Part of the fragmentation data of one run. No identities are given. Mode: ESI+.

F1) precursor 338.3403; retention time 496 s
59.063; 81 / 60.066; 12 / 60.084; 18 / 69.070; 2 / 83.089; 2 / 84.082; 2 / 88.115; 3 / 97.101; 2 / 111.115; 3 / 135.119; 2 / 139.114; 2 / 149.022; 4 / 156.137; 3 / 254.189; 5 / 255.146; 3 / 256.264; 5 / 278.155; 2 / 279.160; 5 / 280.104; 8 / 303.304; 6 / 321.313; 11 / 338.343; 100

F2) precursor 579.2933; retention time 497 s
301.141; 100 / 579.298; 17

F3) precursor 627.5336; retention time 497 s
59.061; 3 / 88.111; 2 / 203.170; 3 / 296.223; 3 / 301.143; 5 / 310.242; 3 / 325.283; 2 / 326.277; 2 / 327.262; 7 / 328.244; 2 / 328.285; 3 / 340.292; 2 / 341.299; 4 / 341.323; 3 / 342.306; 2 / 354.302; 2 / 383.323; 2 / 542.515; 2 / 592.540; 35 / 609.566; 3 / 609.590; 7 / 627.526; 100

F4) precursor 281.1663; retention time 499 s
57.071; 1 / 65.041; 1 / 93.031; 2 / 121.029; 5 / 122.033; 4 / 123.035; 5 / 149.023; 56 / 150.026; 80 / 151.027; 100 / 205.088; 4 / 206.090; 6 / 207.091; 16 / 239.151; 1 / 281.166; 26

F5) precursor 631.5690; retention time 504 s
252.268; 10 / 253.271; 8 / 264.269; 100 / 265.272; 75 / 282.278; 17 / 283.283; 11 / 315.266; 2 / 389.306; 3 / 601.611; 11 / 613.612; 49 / 629.617; 3

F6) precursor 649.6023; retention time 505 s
252.268; 6 / 253.272; 5 / 264.268; 38 / 265.272; 33 / 282.279; 10 / 283.282; 8 / 601.612; 8 / 613.612; 30 / 629.610; 2 / 630.618; 2 / 631.621; 100 / 632.575; 1

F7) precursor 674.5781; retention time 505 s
145.100; 1 / 203.181; 1 / 217.192; 2 / 264.269; 2 / 297.258; 4 / 311.297; 2 / 315.268; 7 / 333.278; 1 / 341.282; 5 / 389.303; 21 / 391.313; 5 / 415.321; 14 / 417.335; 4 / 639.571; 37 / 657.580; 100

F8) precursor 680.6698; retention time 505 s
59.063; 16 / 264.267; 2 / 381.295; 1 / 409.330; 1 / 439.205; 1 / 495.267; 4 / 551.328; 6 / 565.504; 1 / 565.534; 1 / 586.581; 1 / 604.602; 6 / 607.389; 9 / 620.505; 1 / 622.615; 1 / 663.451; 32 / 664.454; 1 / 678.490; 1 / 680.665; 100

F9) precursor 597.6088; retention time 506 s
241.269; 2 / 247.240; 2 / 265.255; 2 / 273.303; 2 / 313.270; 13 / 314.273; 3 / 329.325; 21 / 339.288; 82 / 340.290; 26 / 341.306; 3 / 562.527; 2 / 563.539; 31 / 579.498; 3 / 579.530; 19 / 579.592; 100 / 579.651; 2 / 580.473; 2 / 580.527; 8 / 580.555; 4 / 580.590; 3 / 581.556; 17 / 597.602; 21

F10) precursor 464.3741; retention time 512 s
59.060; 1 / 74.097; 73 / 88.113; 6 / 102.129; 2 / 104.993; 1 / 149.023; 5 / 171.139; 3 / 207.102; 3 / 279.157; 2 / 297.272; 3 / 338.243; 3 / 343.013; 1 / 404.299; 1 / 431.109; 4 / 447.118; 8 / 447.384; 2 / 464.376; 100

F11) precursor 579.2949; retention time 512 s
301.142; 100 / 579.295; 18

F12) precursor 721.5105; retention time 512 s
59.063; 31 / 88.113; 28 / 184.072; 8 / 262.250; 7 / 437.209; 6 / 451.218; 7 / 580.538; 31 / 604.609; 8 / 606.557; 100 / 630.619; 32 / 632.634; 7 / 633.623; 7 / 634.646; 13 / 648.628; 12 / 661.515; 6 / 704.561; 8 / 719.302; 7

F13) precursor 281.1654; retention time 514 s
121.027; 3 / 122.031; 3 / 123.035; 4 / 149.023; 50 / 150.026; 78 / 151.027; 100 / 205.084; 4 / 206.089; 7 / 207.091; 16 / 220.989; 1 / 281.165; 25

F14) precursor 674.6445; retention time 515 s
199.141; 2 / 213.160; 2 / 215.181; 2 / 262.251; 9 / 264.267; 11 / 290.285; 7 / 292.309; 2 / 295.239; 3 / 308.297; 2 / 313.253; 5 / 341.281; 2 / 387.289; 19 / 389.306; 4 / 417.343; 2 / 576.499; 2 / 606.594; 3 / 638.616; 9 / 638.656; 3 / 639.569; 18 / 639.617; 2 / 656.634; 100 / 657.583; 61

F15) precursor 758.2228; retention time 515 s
147.064; 2 / 184.073; 1 / 207.031; 1 / 221.085; 3 / 266.999; 1 / 281.051; 16 / 295.102; 1 / 326.964; 2 / 341.017; 7 / 355.072; 5 / 415.036; 5 / 429.090; 9 / 503.107; 13 / 741.190; 1 / 755.811; 1 / 758.225; 100

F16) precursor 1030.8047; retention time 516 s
339.291; 13 / 575.516; 1 / 577.520; 100 / 578.534; 2 / 603.535; 9 / 605.546; 1 / 623.505; 4 / 651.538; 12 / 970.653; 1 / 995.773; 6 / 1013.794; 11 / 1030.804; 79

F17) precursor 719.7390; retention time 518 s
88.112; 18 / 184.072; 9 / 340.296; 7 / 419.353; 9 / 421.372; 7 / 445.349; 9 / 578.523; 66 / 579.529; 6 / 600.600; 7 / 604.539; 100 / 605.553; 13 / 614.612; 6 / 618.613; 41 / 621.471; 8 / 621.510; 10 / 632.639; 9 / 659.605; 12 / 684.599; 43 / 701.636; 8 / 702.538; 15 / 702.618; 23 / 719.734; 96

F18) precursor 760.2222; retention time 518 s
184.072; 80 / 281.047; 5 / 282.048; 6 / 283.048; 5 / 341.029; 4 / 343.018; 5 / 369.335; 4 / 417.024; 5 / 429.086; 5 / 431.103; 3 / 504.112; 4 / 575.505; 14 / 658.618; 4 / 659.594; 4 / 659.623; 8 / 760.224; 100

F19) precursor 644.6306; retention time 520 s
252.268; 1 / 264.268; 11 / 278.284; 5 / 282.277; 2 / 296.294; 1 / 313.274; 3 / 459.280; 2 / 546.458; 1 / 609.582; 24 / 614.625; 1 / 626.627; 5 / 627.591; 1 / 644.631; 100

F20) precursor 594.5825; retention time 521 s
88.111; 7 / 95.083; 5 / 102.123; 5 / 149.128; 8 / 252.270; 7 / 253.275; 8 / 254.285; 28 / 268.303; 34 / 283.266; 14 / 301.146; 7 / 316.200; 6 / 317.114; 18 / 326.349; 13 / 338.342; 17 / 545.509; 6 / 545.530; 15 / 559.504; 10 / 559.578; 29 / 576.559; 21 / 576.599; 100 / 577.542; 21 / 577.583; 84

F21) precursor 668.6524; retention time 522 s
264.266; 3 / 282.271; 4 / 297.281; 5 / 300.292; 2 / 339.293; 3 / 369.326; 4 / 384.345; 3 / 394.230; 2 / 412.383; 7 / 551.496; 10 / 551.521; 6 / 552.499; 4 / 553.512; 100 / 601.605; 1 / 615.629; 1 / 632.639; 4 / 633.566; 3 / 633.642; 4 / 650.648; 26 / 651.493; 2 / 651.555; 2 / 666.476; 2

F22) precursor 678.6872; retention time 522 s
59.063; 15 / 291.229; 7 / 292.300; 16 / 310.318; 5 / 343.293; 5 / 344.290; 5 / 344.306; 5 / 418.341; 24 / 419.354; 23 / 421.362; 9 / 563.511; 34 / 563.527; 16 / 563.552; 22 / 580.542; 42 / 643.596; 50 / 660.606; 6 / 660.632; 13 / 660.666; 50 / 661.448; 11 / 661.470; 12 / 661.525; 7 / 661.606; 100

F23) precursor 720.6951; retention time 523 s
59.064; 4 / 88.115; 2 / 184.071; 8 / 341.304; 7 / 342.311; 8 / 343.312; 3 / 344.305; 3 / 418.351; 5 / 419.343; 3 / 419.354; 3 / 579.531; 22 / 603.534; 3 / 605.550; 100 / 644.632; 4 / 671.616; 2 / 685.592; 9 / 685.621; 4 / 702.598; 4 / 702.701; 4 / 703.499; 10 / 703.618; 29 / 720.703; 51

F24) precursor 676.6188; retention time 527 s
203.178; 2 / 217.194; 2 / 292.300; 3 / 297.256; 2 / 315.269; 6 / 343.300; 8 / 361.317; 2 / 389.304; 16 / 390.309; 5 / 391.315; 6 / 417.337; 23 / 419.353; 5 / 535.473; 1 / 561.488; 2 / 578.520; 5 / 616.166; 1 / 617.188; 1 / 641.589; 33 / 644.607; 1 / 658.647; 9 / 659.595; 100 / 676.621; 100

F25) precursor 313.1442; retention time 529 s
59.062; 1 / 65.043; 2 / 91.055; 70 / 121.026; 2 / 149.022; 100 / 170.124; 1 / 205.084; 26 / 210.930; 1 / 226.168; 1 / 239.063; 2 / 239.243; 1 / 253.147; 2 / 257.252; 2 / 269.034; 2 / 296.149; 2 / 296.183; 2 / 296.251; 2 / 313.145; 53

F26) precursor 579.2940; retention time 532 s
301.141; 100 / 579.293; 16

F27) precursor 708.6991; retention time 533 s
59.063; 25 / 264.269; 2 / 282.283; 1 / 409.332; 1 / 614.629; 1 / 632.633; 11 / 650.647; 3 / 706.432; 1 / 708.696; 100

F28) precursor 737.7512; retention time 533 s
88.113; 36 / 264.267; 5 / 282.280; 1 / 552.509; 1 / 579.532; 1 / 614.626; 2 / 632.630; 27 / 650.641; 12 / 702.565; 1 / 720.526; 2 / 735.390; 1 / 737.749; 100

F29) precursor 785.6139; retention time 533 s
59.062; 5 / 184.073; 7 / 207.990; 2 / 395.306; 1 / 599.501; 3 / 599.526; 1 / 600.497; 6 / 600.521; 12 / 605.596; 3 / 633.644; 3 / 672.611; 1 / 672.643; 1 / 673.630; 2 / 725.539; 4 / 725.574; 8 / 749.612; 3 / 753.700; 2 / 767.628; 2 / 767.662; 7 / 767.686; 2 / 777.048; 2 / 785.606; 100

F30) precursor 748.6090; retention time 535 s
184.073; 2 / 364.260; 1 / 369.337; 1 / 432.355; 17 / 492.370; 4 / 563.512; 2 / 575.515; 1 / 607.553; 4 / 607.579; 1 / 633.572; 7 / 633.616; 1 / 640.560; 1 / 670.563; 2 / 671.408; 1 / 688.427; 8 / 688.593; 1 / 713.667; 1 / 713.708; 1 / 731.542; 1 / 731.670; 1 / 731.734; 2 / 748.611; 100

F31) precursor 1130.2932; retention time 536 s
184.071; 1 / 221.086; 1 / 223.064; 1 / 266.998; 1 / 281.052; 3 / 297.086; 1 / 341.018; 3 / 355.071; 12 / 356.073; 1 / 371.099; 15 / 372.095; 1 / 373.079; 1 / 429.090; 7 / 445.121; 11 / 503.105; 1 / 519.138; 2 / 593.152; 1 / 1042.808; 1 / 1043.817; 1 / 1130.299; 100

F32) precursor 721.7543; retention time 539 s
59.062; 2 / 88.113; 28 / 184.073; 2 / 339.292; 2 / 340.294; 2 / 397.274; 18 / 421.371; 2 / 422.374; 3 / 451.213; 1 / 580.537; 3 / 606.552; 16 / 616.642; 1 / 634.650; 11 / 653.664; 2 / 686.619; 17 / 704.633; 5 / 721.755; 100

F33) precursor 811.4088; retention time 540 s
184.071; 3 / 626.530; 2 / 693.335; 1 / 709.377; 37 / 710.399; 1 / 751.569; 1 / 751.619; 1 / 793.682; 1 / 811.402; 100

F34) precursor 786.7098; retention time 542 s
88.112; 24 / 184.073; 100 / 207.999; 13 / 579.524; 4 / 579.544; 7 / 601.509; 17 / 601.534; 5 / 699.500; 5 / 784.089; 10

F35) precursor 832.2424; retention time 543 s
147.066; 1 / 184.072; 1 / 207.029; 1 / 221.084; 4 / 266.999; 1 / 281.050; 7 / 295.106; 1 / 326.968; 1 / 341.020; 2 / 353.936; 1 / 355.071; 21 / 400.978; 1 / 415.039; 2 / 429.090; 4 / 503.111; 4 / 577.118; 2 / 647.598; 1 / 691.666; 4 / 772.621; 1 / 814.790; 1 / 815.217; 1 / 832.243; 100

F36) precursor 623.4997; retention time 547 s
81.072; 1 / 203.180; 1 / 254.280; 1 / 263.241; 1 / 268.298; 8 / 269.303; 5 / 286.308; 1 / 286.321; 1 / 287.313; 1 / 311.300; 1 / 327.079; 1 / 337.271; 8 / 338.336; 1 / 354.375; 2 / 355.373; 2 / 355.393; 1 / 459.346; 1 / 605.576; 2 / 605.642; 21 / 606.588; 1 / 606.623; 2 / 623.504; 100

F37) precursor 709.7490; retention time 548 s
59.063; 9 / 88.113; 45 / 551.504; 100 / 594.548; 19 / 594.597; 11 / 611.541; 9 / 622.650; 6 / 642.594; 7 / 646.660; 10 / 649.427; 8 / 649.477; 9 / 660.646; 17 / 669.225; 6 / 669.259; 16 / 674.608; 13 / 674.630; 13 / 674.679; 6 / 691.623; 5 / 691.671; 7 / 692.462; 7 / 692.493; 6 / 692.664; 12

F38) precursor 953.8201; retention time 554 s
149.024; 5 / 205.086; 6 / 279.158; 32 / 296.187; 1 / 360.351; 6 / 640.630; 100 / 658.637; 5 / 675.663; 41 / 846.567; 1

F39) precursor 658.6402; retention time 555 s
360.352; 15 / 640.630; 100 / 658.649; 69

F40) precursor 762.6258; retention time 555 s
184.072; 3 / 343.258; 2 / 491.413; 2 / 519.440; 1 / 577.518; 25 / 680.621; 100 / 702.604; 6 / 762.618; 68

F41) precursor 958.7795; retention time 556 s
301.140; 26 / 631.489; 1 / 659.524; 1 / 663.457; 2 / 679.611; 1 / 680.621; 100 / 958.790; 62

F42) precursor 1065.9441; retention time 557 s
149.021; 13 / 167.031; 4 / 261.150; 3 / 279.152; 5 / 360.355; 5 / 391.284; 100 / 392.288; 3 / 408.306; 4 / 413.271; 4 / 484.344; 4 / 538.527; 4 / 564.542; 4 / 640.629; 92 / 674.600; 5 / 675.605; 7 / 675.665; 35 / 680.612; 4 / 924.804; 65 / 925.812; 6 / 983.503; 3 / 1047.867; 6 / 1065.938; 63

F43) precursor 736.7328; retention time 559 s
59.063; 6 / 101.108; 2 / 179.001; 13 / 184.072; 4 / 431.284; 26 / 433.258; 3 / 463.374; 2 / 549.483; 2 / 551.501; 13 / 577.515; 2 / 579.539; 2 / 637.673; 4 / 660.668; 2 / 683.561; 12 / 687.669; 2 / 701.577; 68 / 701.703; 2 / 702.573; 2 / 719.586; 13 / 719.685; 3 / 719.725; 2 / 736.730; 100

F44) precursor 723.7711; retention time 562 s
88.112; 30 / 337.272; 8 / 338.277; 7 / 361.276; 6 / 425.400; 8 / 426.403; 13 / 495.265; 7 / 551.329; 10 / 603.537; 10 / 607.392; 17 / 608.570; 31 / 625.518; 26 / 636.668; 10 / 656.650; 6 / 663.456; 67 / 674.652; 10 / 688.630; 55 / 705.701; 20 / 706.498; 12 / 706.679; 8 / 706.717; 6 / 723.769; 100

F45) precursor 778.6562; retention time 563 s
193.015; 3 / 209.009; 2 / 221.047; 17 / 235.028; 1 / 237.043; 3 / 387.288; 2 / 461.297; 5 / 473.332; 29 / 489.324; 2 / 491.343; 2 / 579.536; 1 / 593.557; 2 / 693.456; 1 / 701.571; 3 / 713.575; 4 / 715.441; 3 / 725.615; 10 / 743.621; 100 / 760.658; 4 / 760.721; 1 / 761.640; 13 / 778.657; 93

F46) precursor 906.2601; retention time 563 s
207.031; 1 / 221.085; 3 / 266.996; 1 / 281.051; 4 / 295.101; 1 / 341.019; 4 / 355.069; 10 / 369.123; 1 / 400.982; 1 / 415.036; 1 / 429.089; 19 / 489.062; 1 / 503.107; 2 / 579.536; 1 / 605.474; 1 / 629.541; 1 / 633.514; 1 / 651.146; 1 / 871.738; 1 / 871.777; 1 / 889.260; 1 / 906.261; 100

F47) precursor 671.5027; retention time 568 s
189.169; 3 / 197.080; 37 / 237.106; 4 / 393.293; 8 / 393.312; 4 / 433.228; 6 / 551.505; 84 / 573.484; 100 / 636.633; 6

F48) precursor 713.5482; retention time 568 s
197.081; 15 / 237.114; 2 / 395.370; 1 / 411.336; 1 / 435.407; 1 / 439.379; 5 / 440.384; 5 / 467.413; 1 / 468.409; 3 / 468.422; 1 / 495.437; 1 / 496.434; 2 / 496.454; 3 / 503.467; 1 / 524.475; 1 / 552.521; 2 / 615.479; 1 / 615.522; 1 / 681.530; 2 / 695.554; 1 / 696.569; 1 / 713.553; 100

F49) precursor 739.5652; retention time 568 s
197.079; 11 / 439.378; 7 / 440.382; 10 / 465.389; 6 / 466.403; 8 / 467.407; 8 / 468.399; 6 / 468.420; 6 / 493.431; 5 / 494.430; 18 / 496.447; 8 / 521.453; 8 / 522.452; 13 / 522.477; 6 / 550.483; 7 / 577.524; 5 / 578.527; 12 / 596.310; 4 / 624.526; 7 / 722.485; 15 / 722.678; 5 / 739.562; 100

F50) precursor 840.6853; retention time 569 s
197.079; 2 / 313.271; 1 / 341.310; 1 / 549.488; 5 / 551.505; 16 / 566.489; 2 / 567.500; 1 / 595.514; 1 / 655.568; 39 / 762.489; 1 / 763.494; 2 / 763.527; 2 / 775.520; 1 / 775.549; 3 / 782.561; 1 / 793.565; 1 / 795.634; 1 / 805.724; 2 / 823.510; 1 / 823.703; 2 / 823.740; 3 / 840.688; 100

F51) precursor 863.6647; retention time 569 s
69.046; 8 / 549.483; 3 / 550.488; 4 / 563.450; 3 / 564.474; 7 / 565.459; 2 / 577.526; 5 / 578.519; 3 / 578.540; 3 / 589.461; 2 / 589.483; 2 / 590.477; 5 / 590.501; 6 / 591.511; 3 / 592.512; 5 / 618.503; 2 / 744.617; 2 / 762.591; 3 / 786.668; 1 / 845.767; 2 / 846.725; 14 / 863.671; 100

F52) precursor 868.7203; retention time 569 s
74.096; 3 / 239.238; 1 / 549.484; 2 / 549.761; 1 / 551.499; 64 / 552.505; 1 / 577.520; 100 / 578.520; 4 / 579.526; 5 / 595.533; 7 / 661.606; 1 / 683.592; 25 / 705.660; 1 / 791.527; 1 / 833.763; 21 / 851.764; 20

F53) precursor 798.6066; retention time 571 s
149.022; 18 / 167.031; 6 / 197.079; 13 / 198.084; 10 / 199.085; 4 / 261.151; 4 / 279.160; 9 / 391.285; 100 / 408.306; 3 / 507.475; 7 / 551.504; 3 / 613.519; 3 / 613.549; 4 / 648.496; 2 / 657.558; 3 / 683.600; 4 / 739.516; 2 / 747.507; 2 / 763.654; 3 / 780.619; 4 / 780.660; 4 / 781.727; 2

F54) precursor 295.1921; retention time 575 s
73.030; 3 / 84.081; 4 / 137.059; 3 / 139.105; 14 / 149.023; 100 / 149.096; 5 / 152.064; 6 / 161.094; 6 / 162.101; 13 / 203.113; 6 / 204.102; 13 / 205.086; 23 / 221.118; 17 / 222.114; 8 / 235.175; 19 / 253.164; 8 / 277.217; 22 / 278.155; 6 / 278.175; 5 / 279.154; 27 / 279.175; 7 / 295.191; 58

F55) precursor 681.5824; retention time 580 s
147.117; 2 / 161.132; 2 / 173.132; 2 / 255.210; 27 / 440.188; 2 / 495.266; 4 / 496.266; 10 / 523.473; 2 / 537.468; 14 / 551.331; 2 / 552.330; 15 / 566.525; 14 / 566.561; 4 / 577.523; 3 / 591.360; 2 / 607.390; 2 / 608.395; 23 / 621.295; 2 / 632.646; 2 / 664.459; 100 / 664.640; 3 / 664.675; 2

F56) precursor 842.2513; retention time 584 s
261.221; 9 / 311.258; 10 / 355.071; 9 / 371.100; 11 / 493.422; 12 / 495.446; 13 / 496.445; 15 / 497.449; 9 / 519.440; 8 / 521.459; 13 / 545.456; 18 / 547.472; 73 / 571.473; 100 / 573.483; 16 / 597.490; 20 / 599.502; 20 / 625.511; 9 / 656.569; 13 / 657.574; 77 / 824.742; 8 / 825.699; 46 / 842.255; 14

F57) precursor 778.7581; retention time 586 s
193.015; 4 / 209.011; 2 / 221.048; 19 / 237.042; 4 / 461.297; 8 / 473.330; 31 / 489.323; 3 / 491.341; 3 / 507.448; 4 / 521.512; 3 / 522.523; 29 / 540.534; 7 / 549.490; 3 / 713.572; 3 / 725.613; 12 / 731.591; 3 / 743.622; 100 / 744.634; 3 / 760.648; 4 / 760.756; 8 / 761.636; 12 / 778.757; 77

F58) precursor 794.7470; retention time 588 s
237.222; 2 / 494.427; 5 / 495.438; 4 / 519.436; 4 / 520.443; 14 / 521.455; 41 / 522.461; 91 / 523.464; 100 / 547.471; 10 / 548.474; 33 / 549.480; 49 / 550.490; 16 / 551.495; 19 / 576.504; 3 / 577.506; 4 / 653.550; 3 / 777.683; 7

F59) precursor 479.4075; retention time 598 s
88.112; 100 / 89.115; 24

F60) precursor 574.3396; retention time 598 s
149.022; 55 / 205.084; 36 / 279.158; 100 / 296.185; 3

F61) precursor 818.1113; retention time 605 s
184.069; 4 / 233.180; 4 / 233.195; 5 / 239.229; 5 / 521.469; 4 / 545.456; 44 / 545.487; 4 / 547.450; 4 / 547.476; 33 / 549.472; 10 / 549.492; 20 / 551.508; 100 / 562.568; 4 / 577.506; 5 / 577.529; 7 / 601.501; 4 / 608.722; 4 / 633.587; 51 / 757.772; 5 / 760.584; 32 / 783.706; 15 / 801.684; 5

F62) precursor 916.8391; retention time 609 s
88.113; 14 / 916.829; 100

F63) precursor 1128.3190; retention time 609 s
207.033; 1 / 221.085; 3 / 281.052; 4 / 295.102; 1 / 341.019; 2 / 355.071; 10 / 369.121; 1 / 415.037; 1 / 429.088; 11 / 503.107; 4 / 577.132; 1 / 1111.295; 3 / 1128.320; 100

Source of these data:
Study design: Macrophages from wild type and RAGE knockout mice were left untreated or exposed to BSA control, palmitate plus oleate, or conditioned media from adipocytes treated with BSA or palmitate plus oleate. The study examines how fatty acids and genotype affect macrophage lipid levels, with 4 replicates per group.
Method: QTOF positive mode
Run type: pooled QC
Title: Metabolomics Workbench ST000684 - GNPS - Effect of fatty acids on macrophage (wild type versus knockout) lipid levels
